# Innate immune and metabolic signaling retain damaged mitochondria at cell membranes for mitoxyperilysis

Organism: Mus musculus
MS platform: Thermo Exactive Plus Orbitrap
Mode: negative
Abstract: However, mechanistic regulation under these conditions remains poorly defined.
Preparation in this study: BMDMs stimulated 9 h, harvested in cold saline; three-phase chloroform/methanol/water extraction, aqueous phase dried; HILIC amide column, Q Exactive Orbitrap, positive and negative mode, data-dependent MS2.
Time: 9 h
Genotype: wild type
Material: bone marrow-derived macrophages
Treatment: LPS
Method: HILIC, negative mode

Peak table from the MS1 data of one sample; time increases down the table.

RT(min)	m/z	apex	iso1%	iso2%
20.12	147.9464	1.3e5	-	-
20.12	631.1843	1.2e5	-	-
20.12	581.1774	1.2e5	-	-
20.12	154.0511	1.2e5	-	-
20.12	648.6941	9.5e4	-	-
20.12	530.1591	8.3e4	-	-
20.12	130.0873	7.6e4	-	-
20.12	156.9908	6.6e4	-	-
20.12	287.4471	6.5e4	-	-
20.12	100.0404	5.6e4	-	-
20.12	184.0614	5.1e4	-	-
20.12	244.0837	4.7e4	-	-
20.12	404.0236	4.7e4	-	-
20.12	166.0509	3.9e4	-	-
20.12	233.0274	3.9e4	-	-
20.12	112.9225	3.9e4	-	-
20.12	350.9455	3.8e4	-	-
20.16	629.7162	6.3e5	47	-
20.16	171.0275	4.4e5	-	-
20.16	357.1890	8.5e4	-	-
20.16	691.2407	6.1e4	-	-
20.16	316.9787	5.7e4	-	-
20.16	260.9980	5.2e4	-	-
20.16	384.0206	3.9e4	-	-
20.20	328.1488	3.0e5	-	-
20.20	122.9853	1.4e5	-	-
20.20	888.2894	6.8e4	105	-
20.20	288.1312	6.2e4	-	-
20.20	202.1196	5.5e4	-	-
20.25	246.1457	1.1e6	11	-
20.25	746.2855	6.9e5	32	-
20.25	342.1393	1.3e5	-	-
20.25	298.1382	1.2e5	-	-
20.25	803.2785	1.1e5	67	-
20.25	119.0349	3.8e4	-	-
20.29	458.2366	3.6e5	18	-
20.29	769.2625	3.4e5	98	-
20.29	145.0618	3.0e5	-	-
20.29	650.7214	3.0e5	53	-
20.29	782.2637	2.1e5	-	-
